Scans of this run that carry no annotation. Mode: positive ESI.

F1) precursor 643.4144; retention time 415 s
89.059  6; 123.042  6; 133.085  5; 205.081  3; 381.184  3; 442.384  4; 640.396  4; 643.413  100

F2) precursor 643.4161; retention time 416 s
89.059  8; 133.085  3; 137.052  4; 177.112  6; 197.082  3; 237.111  3; 253.107  3; 369.193  3; 371.161  4; 640.904  3; 641.397  3; 643.413  100

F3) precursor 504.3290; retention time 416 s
89.060  5; 97.065  6; 504.326  100

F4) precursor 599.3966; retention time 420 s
89.062  7; 103.077  3; 133.088  3; 151.079  3; 177.110  3; 237.109  3; 345.239  3; 596.387  11; 597.388  6; 599.391  100

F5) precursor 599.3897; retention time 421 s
89.061  6; 103.075  4; 123.039  3; 147.100  4; 252.129  3; 317.214  3; 338.165  3; 467.289  3; 596.389  9; 597.372  4; 599.387  100

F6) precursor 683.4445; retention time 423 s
123.038  5; 133.085  10; 173.103  5; 365.209  5; 683.438  100

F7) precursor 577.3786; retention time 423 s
97.066  3; 295.149  5; 297.131  3; 577.376  100

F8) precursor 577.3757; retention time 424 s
89.062  8; 103.075  5; 237.113  4; 577.376  100

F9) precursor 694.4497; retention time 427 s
99.046  4; 145.125  3; 147.006  5; 181.083  4; 191.103  5; 279.155  3; 351.176  5; 365.158  4; 447.252  4; 694.448  100

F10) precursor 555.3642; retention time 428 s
123.044  5; 207.103  4; 295.154  4; 552.362  8; 553.296  6; 555.359  100

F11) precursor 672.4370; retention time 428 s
87.046  3; 137.057  3; 181.086  6; 672.435  100

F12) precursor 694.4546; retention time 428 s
89.060  6; 133.085  7; 147.104  6; 159.136  4; 694.452  100

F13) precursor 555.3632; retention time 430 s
123.042  9; 137.063  6; 137.132  5; 151.075  7; 179.059  6; 293.172  6; 552.357  11; 553.358  8; 555.364  100

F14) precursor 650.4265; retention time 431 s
89.061  6; 123.042  3; 133.086  3; 253.103  5; 295.152  5; 353.194  4; 647.419  4; 650.421  100

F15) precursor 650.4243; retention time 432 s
133.090  4; 137.057  3; 169.088  4; 181.081  4; 385.180  5; 650.422  100

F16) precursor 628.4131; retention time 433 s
103.077  4; 133.085  7; 137.096  3; 179.102  4; 181.080  4; 195.097  4; 209.077  4; 295.146  4; 625.050  4; 626.723  7; 628.410  100

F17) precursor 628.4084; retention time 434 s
123.041  6; 133.085  8; 147.099  4; 159.138  6; 164.921  5; 625.024  6; 628.406  100

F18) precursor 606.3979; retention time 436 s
179.068  7; 263.163  5; 267.127  6; 269.135  4; 357.155  6; 606.397  100

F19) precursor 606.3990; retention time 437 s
123.082  6; 137.058  5; 147.102  4; 197.077  4; 305.268  5; 311.107  6; 321.238  5; 606.396  100

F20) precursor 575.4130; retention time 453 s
80.947  5; 121.106  5; 123.038  11; 137.056  9; 295.152  6; 369.190  6; 572.703  6; 573.035  5; 573.274  5; 575.412  100

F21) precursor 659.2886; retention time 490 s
123.041  9; 181.085  3; 195.101  5; 197.083  5; 251.128  5; 321.082  3; 323.148  3; 327.134  4; 659.290  100

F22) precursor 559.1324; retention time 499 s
80.949  4; 123.042  5; 157.026  3; 181.084  3; 193.086  4; 197.076  4; 209.083  3; 237.106  7; 253.102  3; 253.140  5; 301.211  5; 325.164  3; 557.343  3; 559.131  100

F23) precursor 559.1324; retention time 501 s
123.041  13; 177.091  9; 181.084  9; 195.099  5; 197.077  8; 211.097  5; 237.113  6; 239.131  6; 251.121  9; 267.117  5; 295.151  8; 311.145  8; 557.291  7; 559.131  100

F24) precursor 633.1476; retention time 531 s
123.043  4; 137.061  6; 179.066  6; 181.083  8; 197.077  5; 209.075  5; 253.138  5; 269.141  5; 277.142  6; 295.156  7; 356.067  5; 357.068  5; 631.463  5; 633.151  100

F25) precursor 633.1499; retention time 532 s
123.042  6; 137.058  4; 141.097  3; 179.107  3; 195.096  5; 197.077  6; 251.119  2; 255.121  2; 295.108  3; 295.153  3; 329.152  6; 357.076  4; 631.473  4; 633.151  100

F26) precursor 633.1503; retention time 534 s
123.041  4; 195.101  2; 197.077  2; 225.062  2; 237.112  4; 265.105  2; 285.006  3; 301.055  3; 311.149  2; 355.067  3; 357.064  4; 358.068  2; 631.325  2; 633.151  100

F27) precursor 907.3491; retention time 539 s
197.079  2; 223.098  1; 251.090  1; 442.217  1; 905.620  1; 907.349  100

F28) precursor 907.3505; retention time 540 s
119.087  1; 907.351  100

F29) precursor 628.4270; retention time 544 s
123.041  5; 137.058  5; 181.082  6; 193.083  3; 204.044  5; 237.108  10; 267.129  5; 279.092  17; 280.088  4; 291.091  100; 292.093  13; 293.086  7; 309.165  4; 356.069  4

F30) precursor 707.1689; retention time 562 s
137.058  3; 165.052  4; 193.085  3; 209.076  3; 223.062  4; 237.111  4; 293.138  3; 295.153  6; 301.054  3; 357.071  4; 381.189  4; 385.189  3; 705.395  3; 707.170  100

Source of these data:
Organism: Ceratotherium simum simum
Acquired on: maXis
Preparation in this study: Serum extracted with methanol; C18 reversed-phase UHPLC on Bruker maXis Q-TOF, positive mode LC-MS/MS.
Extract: methanol
Treatment: undigested
Material: serum
Dataset: SD Zoo - Rhino serum - 2020
Tags: Rhino, serum metabolome
Accession: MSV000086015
